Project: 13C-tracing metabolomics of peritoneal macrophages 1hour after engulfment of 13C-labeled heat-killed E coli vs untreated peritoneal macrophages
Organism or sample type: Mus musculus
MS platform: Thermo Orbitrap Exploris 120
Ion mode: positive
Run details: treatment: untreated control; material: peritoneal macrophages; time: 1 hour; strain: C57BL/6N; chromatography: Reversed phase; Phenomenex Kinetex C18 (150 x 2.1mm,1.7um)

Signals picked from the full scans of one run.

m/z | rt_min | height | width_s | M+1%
851.804 | 0.58 | 9.0e4 | 1 | -
189.135 | 0.58 | 8.6e4 | 1 | -
200.041 | 0.58 | 8.1e4 | 1 | -
241.129 | 0.58 | 6.9e4 | 2 | -
872.832 | 0.59 | 1.4e6 | 1 | 14
880.819 | 0.59 | 1.3e6 | 1 | 24
914.813 | 0.59 | 1.2e6 | 1 | 24
974.814 | 0.59 | 8.5e5 | 1 | -
940.820 | 0.59 | 8.2e5 | 1 | -
745.346 | 0.59 | 6.8e5 | 1 | 75
669.372 | 0.59 | 6.2e5 | 1 | 42
711.353 | 0.59 | 6.0e5 | 1 | 88
737.359 | 0.59 | 5.8e5 | 1 | -
771.353 | 0.59 | 5.7e5 | 1 | -
189.160 | 0.59 | 5.7e5 | 2 | -
78.096 | 0.59 | 5.4e5 | 1 | -
813.334 | 0.59 | 5.4e5 | 1 | 78
805.346 | 0.59 | 5.1e5 | 1 | 57
616.856 | 0.59 | 4.5e5 | 1 | -
635.378 | 0.59 | 4.2e5 | 1 | -
873.334 | 0.59 | 4.0e5 | 1 | -
85.651 | 0.59 | 3.9e5 | 1 | -
907.328 | 0.59 | 3.8e5 | 1 | 132
839.340 | 0.59 | 3.8e5 | 1 | -
949.308 | 0.59 | 3.6e5 | 1 | 59
601.384 | 0.59 | 3.5e5 | 1 | -
219.083 | 0.59 | 3.4e5 | 2 | -
197.101 | 0.59 | 3.1e5 | 2 | -
365.193 | 0.59 | 3.0e5 | 2 | -
651.352 | 0.59 | 2.2e5 | 1 | -
156.042 | 0.59 | 1.9e5 | 2 | -
100.759 | 0.59 | 1.6e5 | 1 | -
355.058 | 0.59 | 1.4e5 | 1 | -
74.319 | 0.59 | 1.3e5 | 1 | -
715.829 | 0.59 | 1.3e5 | 1 | -
218.186 | 0.59 | 1.2e5 | 2 | -
246.181 | 0.59 | 7.8e4 | 1 | -
106.951 | 0.59 | 1.4e6 | 1 | -
684.844 | 0.59 | 1.3e6 | 1 | 25
258.899 | 0.59 | 1.1e6 | 1 | -
608.869 | 0.59 | 1.1e6 | 1 | 12
820.819 | 0.59 | 1.1e6 | 1 | 23
425.215 | 0.59 | 1.0e6 | 2 | 22
888.806 | 0.59 | 9.6e5 | 1 | 30
948.807 | 0.59 | 8.3e5 | 1 | 26
394.874 | 0.59 | 7.9e5 | 1 | -
462.862 | 0.59 | 7.7e5 | 1 | -
530.849 | 0.59 | 7.3e5 | 1 | -
703.365 | 0.59 | 6.3e5 | 1 | -
70.542 | 0.59 | 6.2e5 | 1 | -
677.358 | 0.59 | 6.1e5 | 1 | 58
847.327 | 0.59 | 5.9e5 | 1 | 69
734.812 | 0.59 | 5.6e5 | 1 | -
122.925 | 0.59 | 5.6e5 | 1 | -
794.812 | 0.59 | 5.5e5 | 1 | 31
726.825 | 0.59 | 5.5e5 | 1 | -
956.794 | 0.59 | 5.4e5 | 1 | -
802.799 | 0.59 | 5.3e5 | 1 | -
779.340 | 0.59 | 5.2e5 | 1 | 88
598.837 | 0.59 | 5.0e5 | 1 | -
666.824 | 0.59 | 5.0e5 | 1 | -
326.887 | 0.59 | 4.7e5 | 1 | -
753.333 | 0.59 | 4.5e5 | 1 | 72
787.327 | 0.59 | 4.4e5 | 1 | -
915.314 | 0.59 | 4.4e5 | 1 | 68
881.321 | 0.59 | 4.1e5 | 1 | 74
889.308 | 0.59 | 4.1e5 | 1 | 70
870.787 | 0.59 | 3.9e5 | 1 | -
658.837 | 0.59 | 3.8e5 | 1 | 27
821.321 | 0.59 | 3.3e5 | 1 | 74
574.876 | 0.59 | 3.3e5 | 1 | -
855.314 | 0.59 | 3.2e5 | 1 | 131
643.364 | 0.59 | 3.2e5 | 1 | 102
190.912 | 0.59 | 2.8e5 | 1 | -
862.800 | 0.59 | 2.8e5 | 1 | 53
441.188 | 0.59 | 2.7e5 | 2 | -
93.205 | 0.59 | 2.7e5 | 1 | -
941.322 | 0.59 | 2.7e5 | 1 | -
685.345 | 0.59 | 2.6e5 | 1 | 125
719.339 | 0.59 | 2.5e5 | 1 | -
609.371 | 0.59 | 2.5e5 | 1 | 53
265.112 | 0.59 | 2.4e5 | 2 | -
938.774 | 0.59 | 2.4e5 | 1 | -
788.826 | 0.59 | 2.3e5 | 1 | -
957.295 | 0.59 | 2.3e5 | 1 | -
829.806 | 0.59 | 1.9e5 | 1 | -
79.871 | 0.59 | 1.6e5 | 1 | -
72.317 | 0.59 | 1.6e5 | 1 | -
176.936 | 0.59 | 1.5e5 | 1 | -
193.131 | 0.59 | 1.2e5 | 2 | -
293.209 | 0.59 | 8.2e4 | 2 | -
351.057 | 0.60 | 1.2e6 | 1 | -
144.063 | 0.60 | 5.6e5 | 1 | -
623.007 | 0.60 | 5.6e5 | 1 | -
896.794 | 0.60 | 4.3e5 | 1 | -
964.782 | 0.60 | 2.6e5 | 1 | -
765.836 | 0.60 | 2.4e5 | 1 | -
381.167 | 0.60 | 7.3e4 | 1 | -
299.044 | 0.60 | 6.6e5 | 1 | -
277.062 | 0.60 | 6.5e5 | 1 | -
237.973 | 0.60 | 5.8e5 | 1 | -
122.081 | 0.60 | 4.3e5 | 2 | -
150.014 | 0.60 | 2.2e5 | 1 | -
206.055 | 0.61 | 1.0e6 | 1 | -
208.891 | 0.61 | 8.3e5 | 1 | -
191.040 | 0.61 | 6.8e5 | 1 | -
164.008 | 0.61 | 6.5e5 | 2 | -
341.029 | 0.61 | 5.4e5 | 1 | -
185.990 | 0.61 | 5.4e5 | 1 | -
207.972 | 0.61 | 4.4e5 | 1 | -
295.932 | 0.61 | 4.0e5 | 1 | -
403.029 | 0.61 | 3.2e5 | 1 | -
244.871 | 0.61 | 3.1e5 | 1 | -
106.050 | 0.61 | 3.1e5 | 1 | -
112.896 | 0.61 | 2.7e5 | 1 | -
177.025 | 0.61 | 2.3e5 | 1 | -
199.991 | 0.61 | 2.0e5 | 1 | -
305.001 | 0.61 | 2.0e5 | 2 | -
343.025 | 0.61 | 1.9e5 | 1 | -
133.061 | 0.61 | 1.8e5 | 1 | -
265.931 | 0.61 | 1.6e5 | 1 | -
155.043 | 0.61 | 1.5e5 | 1 | -
76.039 | 0.61 | 1.1e5 | 2 | -
214.969 | 0.61 | 9.9e4 | 2 | -
182.902 | 0.61 | 9.4e4 | 2 | -
147.076 | 0.61 | 1.3e6 | 1 | -
227.944 | 0.61 | 1.3e6 | 1 | -
185.960 | 0.61 | 1.2e6 | 1 | -
280.847 | 0.61 | 1.1e6 | 1 | -
134.045 | 0.61 | 1.0e6 | 2 | 6
74.096 | 0.61 | 7.2e5 | 1 | -
287.900 | 0.61 | 7.0e5 | 1 | -
169.058 | 0.61 | 6.4e5 | 1 | -
178.009 | 0.61 | 5.7e5 | 1 | -
224.886 | 0.61 | 5.4e5 | 1 | -
90.055 | 0.61 | 5.1e5 | 1 | -
142.026 | 0.61 | 4.1e5 | 3 | -
105.111 | 0.61 | 4.0e5 | 1 | -
258.865 | 0.61 | 3.5e5 | 1 | -
164.128 | 0.61 | 3.2e5 | 1 | -
243.918 | 0.61 | 2.8e5 | 1 | -
301.877 | 0.61 | 2.6e5 | 1 | -
163.978 | 0.61 | 2.5e5 | 2 | -
427.844 | 0.61 | 2.2e5 | 1 | -
374.941 | 0.61 | 2.2e5 | 1 | -
303.874 | 0.61 | 2.1e5 | 1 | -
361.833 | 0.61 | 1.9e5 | 1 | -
260.862 | 0.61 | 1.9e5 | 1 | -
405.862 | 0.61 | 1.8e5 | 1 | -
311.927 | 0.61 | 1.8e5 | 1 | -
359.836 | 0.61 | 1.5e5 | 1 | -
274.839 | 0.61 | 1.3e5 | 1 | -
358.821 | 0.61 | 1.2e5 | 1 | -
407.859 | 0.61 | 1.2e5 | 1 | -
325.005 | 0.61 | 1.1e5 | 1 | -
164.029 | 0.61 | 9.0e4 | 1 | -
276.836 | 0.61 | 8.1e4 | 1 | -
258.110 | 0.62 | 7.2e5 | 1 | -
316.982 | 0.62 | 5.9e5 | 1 | -
203.150 | 0.62 | 3.8e5 | 1 | -
305.919 | 0.62 | 3.4e5 | 1 | -
214.006 | 0.62 | 2.7e5 | 1 | -
120.066 | 0.62 | 2.4e5 | 2 | -
104.071 | 0.62 | 1.8e5 | 2 | -
271.965 | 0.62 | 1.8e5 | 1 | -
349.900 | 0.62 | 1.7e5 | 1 | -
363.877 | 0.62 | 1.4e5 | 1 | -
297.968 | 0.62 | 1.4e5 | 2 | -
333.965 | 0.62 | 1.3e5 | 1 | -
431.885 | 0.62 | 1.3e5 | 1 | -
344.845 | 0.62 | 1.3e5 | 1 | -
163.110 | 0.62 | 1.0e5 | 1 | -
207.998 | 0.62 | 8.0e4 | 1 | -
489.844 | 0.62 | 6.9e4 | 1 | -
177.135 | 0.62 | 8.4e5 | 1 | -
192.024 | 0.62 | 6.8e5 | 1 | -
114.066 | 0.62 | 5.2e5 | 1 | -
409.904 | 0.62 | 4.9e5 | 2 | -
205.068 | 0.62 | 4.8e5 | 1 | -
158.922 | 0.62 | 4.4e5 | 2 | -
284.889 | 0.62 | 3.5e5 | 2 | -
436.941 | 0.62 | 2.3e5 | 1 | -
311.983 | 0.62 | 2.2e5 | 1 | -
251.037 | 0.62 | 1.8e5 | 1 | -
414.960 | 0.62 | 1.7e5 | 1 | -
529.863 | 0.62 | 1.7e5 | 1 | -
392.977 | 0.62 | 1.6e5 | 2 | -
350.049 | 0.62 | 1.2e5 | 1 | -
425.877 | 0.62 | 1.2e5 | 1 | -
467.862 | 0.62 | 1.1e5 | 1 | -
336.839 | 0.62 | 1.0e5 | 2 | -
300.863 | 0.62 | 1.0e5 | 2 | -
556.900 | 0.62 | 1.0e5 | 1 | -
317.039 | 0.62 | 1.0e5 | 1 | -
200.907 | 0.62 | 9.2e4 | 2 | -
192.987 | 0.62 | 9.0e4 | 1 | -
291.941 | 0.62 | 7.5e4 | 1 | -
344.215 | 0.62 | 7.1e4 | 82 | -
235.165 | 0.62 | 1.2e6 | 1 | -
277.176 | 0.62 | 1.1e6 | 1 | -
323.011 | 0.62 | 5.2e5 | 1 | -
382.866 | 0.62 | 4.7e5 | 1 | -
320.866 | 0.62 | 3.6e5 | 2 | -
278.881 | 0.62 | 3.5e5 | 2 | -
240.925 | 0.62 | 2.9e5 | 5 | -
387.921 | 0.62 | 2.7e5 | 1 | -
140.068 | 0.62 | 2.3e5 | 2 | -
404.848 | 0.62 | 1.9e5 | 1 | -
143.988 | 0.62 | 1.9e5 | 1 | -
365.940 | 0.62 | 1.7e5 | 2 | -
121.065 | 0.62 | 1.6e5 | 2 | -
398.840 | 0.62 | 1.3e5 | 1 | -
267.963 | 0.62 | 1.3e5 | 1 | -
380.970 | 0.62 | 1.3e5 | 1 | -
102.055 | 0.62 | 1.2e5 | 2 | -
502.825 | 0.62 | 1.2e5 | 1 | -
322.863 | 0.62 | 9.6e4 | 2 | -
360.884 | 0.62 | 9.3e4 | 2 | -
244.896 | 0.62 | 7.4e4 | 1 | -
480.843 | 0.62 | 7.2e4 | 2 | -
146.118 | 0.63 | 1.3e6 | 1 | -
84.081 | 0.63 | 1.0e6 | 2 | 5
122.027 | 0.63 | 5.6e5 | 1 | -
87.081 | 0.63 | 2.4e5 | 2 | -
365.105 | 0.63 | 1.9e5 | 2 | -
101.096 | 0.63 | 1.5e5 | 2 | -
212.043 | 0.63 | 1.4e5 | 5 | -
114.074 | 0.63 | 7.1e4 | 1 | -
332.562 | 0.63 | 9.5e5 | 1 | 21
217.082 | 0.63 | 3.4e5 | 1 | -
664.117 | 0.63 | 2.6e5 | 1 | -
121.088 | 0.63 | 2.1e5 | 1 | -
359.044 | 0.63 | 1.2e5 | 7 | -
80.050 | 0.63 | 1.2e5 | 1 | -
138.055 | 0.63 | 1.0e5 | 1 | -
346.041 | 0.63 | 9.8e4 | 1 | -
247.042 | 0.64 | 9.4e5 | 1 | -
364.065 | 0.64 | 6.5e5 | 1 | 13
325.043 | 0.64 | 5.5e5 | 1 | -
144.102 | 0.64 | 5.4e5 | 1 | -
349.054 | 0.64 | 4.4e5 | 1 | -
307.083 | 0.64 | 3.7e5 | 1 | -
347.025 | 0.64 | 3.5e5 | 1 | -
457.169 | 0.64 | 3.5e5 | 1 | -
179.048 | 0.64 | 2.8e5 | 1 | -
175.108 | 0.64 | 2.5e5 | 1 | -
324.059 | 0.64 | 2.4e5 | 2 | -
205.118 | 0.64 | 2.0e5 | 1 | -
374.037 | 0.64 | 1.7e5 | 2 | -
161.092 | 0.64 | 1.5e5 | 1 | -
386.047 | 0.64 | 1.4e5 | 1 | -
112.051 | 0.64 | 1.4e5 | 1 | -
233.113 | 0.64 | 1.3e5 | 1 | -
274.187 | 0.64 | 1.1e5 | 1 | -
123.055 | 0.64 | 1.4e6 | 1 | 6
182.081 | 0.64 | 1.4e6 | 1 | 10
173.078 | 0.64 | 1.2e6 | 1 | -
166.086 | 0.64 | 1.1e6 | 1 | 11
86.097 | 0.64 | 1.1e6 | 1 | -
261.058 | 0.64 | 9.6e5 | 1 | -
241.155 | 0.64 | 9.4e5 | 1 | -
130.050 | 0.64 | 9.1e5 | 1 | -
219.134 | 0.64 | 8.1e5 | 1 | -
194.118 | 0.64 | 7.8e5 | 1 | -
352.055 | 0.64 | 7.7e5 | 1 | -
189.123 | 0.64 | 6.6e5 | 1 | -
198.160 | 0.64 | 6.6e5 | 1 | -
103.131 | 0.64 | 6.1e5 | 1 | -
268.104 | 0.64 | 6.0e5 | 1 | -
169.036 | 0.64 | 6.0e5 | 1 | -
203.139 | 0.64 | 5.8e5 | 1 | -
263.160 | 0.64 | 5.3e5 | 1 | -
229.155 | 0.64 | 5.1e5 | 1 | -
288.203 | 0.64 | 4.6e5 | 1 | -
139.050 | 0.64 | 4.3e5 | 1 | -
215.016 | 0.64 | 3.6e5 | 1 | -
681.212 | 0.64 | 3.4e5 | 1 | -
158.118 | 0.64 | 3.4e5 | 1 | -
171.149 | 0.64 | 3.3e5 | 10 | -
198.087 | 0.64 | 3.2e5 | 2 | -
202.180 | 0.64 | 3.2e5 | 1 | -
346.047 | 0.64 | 3.0e5 | 1 | -
123.103 | 0.64 | 2.9e5 | 1 | -
170.081 | 0.64 | 2.7e5 | 1 | -
137.046 | 0.64 | 2.4e5 | 1 | -
450.032 | 0.64 | 2.4e5 | 1 | -
140.011 | 0.64 | 2.3e5 | 5 | -
681.355 | 0.64 | 2.1e5 | 1 | -
198.124 | 0.64 | 2.0e5 | 1 | -
88.112 | 0.64 | 1.6e5 | 2 | -
231.170 | 0.64 | 1.6e5 | 2 | -
338.182 | 0.64 | 1.6e5 | 1 | -
828.256 | 0.64 | 1.5e5 | 1 | -
120.081 | 0.64 | 1.5e5 | 1 | -
216.171 | 0.64 | 1.4e5 | 1 | -
371.036 | 0.64 | 1.4e5 | 1 | -
130.086 | 0.64 | 1.2e5 | 1 | -
202.101 | 0.64 | 1.1e5 | 1 | -
293.087 | 0.64 | 1.1e5 | 2 | -
296.047 | 0.64 | 1.0e5 | 1 | -
237.123 | 0.64 | 9.9e4 | 1 | -
472.014 | 0.64 | 9.8e4 | 1 | -
157.097 | 0.64 | 9.7e4 | 1 | -
151.096 | 0.64 | 7.7e4 | 1 | -
327.059 | 0.64 | 7.7e4 | 1 | -
101.060 | 0.64 | 7.4e4 | 2 | -
243.026 | 0.64 | 6.7e4 | 5 | -
338.065 | 0.64 | 6.6e4 | 6 | -
217.105 | 0.65 | 1.2e6 | 2 | 7
261.131 | 0.65 | 7.1e5 | 2 | 12
231.084 | 0.65 | 2.8e5 | 2 | -
275.110 | 0.65 | 2.8e5 | 2 | -
172.977 | 0.65 | 2.7e5 | 2 | -
276.101 | 0.65 | 2.1e5 | 1 | -
195.123 | 0.65 | 2.0e5 | 2 | -
148.043 | 0.65 | 1.9e5 | 1 | -
158.096 | 0.65 | 1.4e5 | 2 | -
216.116 | 0.65 | 1.4e5 | 1 | -
116.995 | 0.65 | 1.2e5 | 6 | -
224.948 | 0.65 | 8.3e4 | 1 | -
245.083 | 0.65 | 6.8e4 | 1 | -
239.149 | 0.65 | 1.5e5 | 2 | -
100.989 | 0.65 | 1.2e5 | 5 | -
271.227 | 0.65 | 9.6e4 | 93 | -
157.026 | 0.65 | 6.6e4 | 5 | -
100.076 | 0.66 | 2.6e5 | 65 | -
320.865 | 0.66 | 7.0e4 | 2 | -
130.159 | 0.67 | 1.2e5 | 6 | -
389.973 | 0.67 | 9.9e4 | 8 | -
305.157 | 0.67 | 7.0e4 | 3 | -
337.062 | 0.67 | 6.1e5 | 6 | -
317.056 | 0.67 | 2.2e5 | 6 | -
293.089 | 0.67 | 1.3e5 | 3 | -
381.986 | 0.67 | 1.1e5 | 6 | -
554.998 | 0.67 | 9.6e4 | 6 | -
269.138 | 0.67 | 7.9e4 | 68 | -
560.079 | 0.68 | 1.8e5 | 6 | 22
435.039 | 0.68 | 1.6e5 | 6 | 16
83.060 | 0.68 | 1.4e5 | 6 | -
355.011 | 0.68 | 1.3e5 | 5 | -
347.017 | 0.68 | 1.2e5 | 7 | -
353.036 | 0.68 | 9.2e4 | 4 | -
443.986 | 0.68 | 2.0e5 | 5 | 11
350.015 | 0.68 | 1.7e5 | 4 | -
208.982 | 0.68 | 1.5e5 | 8 | -
174.957 | 0.68 | 1.1e5 | 7 | -
344.014 | 0.68 | 9.8e4 | 8 | -
357.008 | 0.68 | 8.2e4 | 4 | -
351.013 | 0.68 | 8.0e4 | 8 | -
187.000 | 0.69 | 2.9e5 | 7 | -
189.087 | 0.69 | 2.8e5 | 6 | -
160.060 | 0.69 | 1.6e5 | 9 | -
465.968 | 0.69 | 1.5e5 | 6 | -
457.021 | 0.69 | 1.5e5 | 6 | -
316.077 | 0.69 | 9.3e4 | 5 | -
150.058 | 0.69 | 9.1e4 | 4 | -
98.512 | 0.69 | 6.1e5 | 1 | -
331.054 | 0.69 | 4.4e5 | 6 | -
349.018 | 0.69 | 1.8e5 | 8 | -
448.291 | 0.69 | 7.2e4 | 7 | -
73.275 | 0.69 | 6.7e4 | 4 | -
84.045 | 0.70 | 2.0e5 | 14 | -
236.957 | 0.70 | 1.2e5 | 7 | -
203.007 | 0.70 | 9.1e4 | 6 | -
88.076 | 0.70 | 7.7e4 | 15 | -
295.102 | 0.71 | 3.3e5 | 8 | -
235.092 | 0.71 | 1.5e5 | 8 | -
361.222 | 0.71 | 1.1e5 | 85 | -
275.935 | 0.71 | 9.0e4 | 6 | -
177.958 | 0.71 | 1.2e5 | 7 | -
119.001 | 0.71 | 1.1e5 | 4 | -
174.012 | 0.71 | 1.0e5 | 7 | -
102.034 | 0.71 | 6.4e5 | 3 | -
218.984 | 0.71 | 2.1e5 | 6 | -
315.090 | 0.71 | 8.1e4 | 6 | -
629.153 | 0.71 | 7.4e4 | 5 | -
294.096 | 0.72 | 1.7e5 | 8 | -
347.012 | 0.72 | 1.2e5 | 7 | -
73.275 | 0.72 | 6.9e4 | 2 | -
123.055 | 0.72 | 1.1e6 | 8 | 7
367.991 | 0.72 | 4.0e5 | 8 | -
195.968 | 0.72 | 2.2e5 | 7 | -
89.507 | 0.73 | 5.3e5 | 2 | -
429.022 | 0.73 | 7.5e4 | 6 | -
94.045 | 0.73 | 3.9e5 | 15 | -
74.060 | 0.73 | 2.0e5 | 7 | -
97.534 | 0.73 | 9.0e4 | 4 | -
331.045 | 0.73 | 8.3e4 | 9 | -
83.037 | 0.73 | 8.2e4 | 4 | -
102.034 | 0.74 | 8.3e5 | 18 | -
99.531 | 0.74 | 6.3e5 | 15 | -
175.031 | 0.74 | 2.7e5 | 5 | 13
193.930 | 0.74 | 9.3e4 | 7 | -
99.512 | 0.74 | 1.1e6 | 3 | -
134.039 | 0.74 | 1.0e5 | 5 | -
234.957 | 0.74 | 8.5e4 | 7 | -
166.026 | 0.75 | 1.9e5 | 4 | -
127.979 | 0.75 | 7.4e4 | 5 | -
224.948 | 0.75 | 7.6e4 | 9 | -
428.037 | 0.75 | 2.5e5 | 9 | -
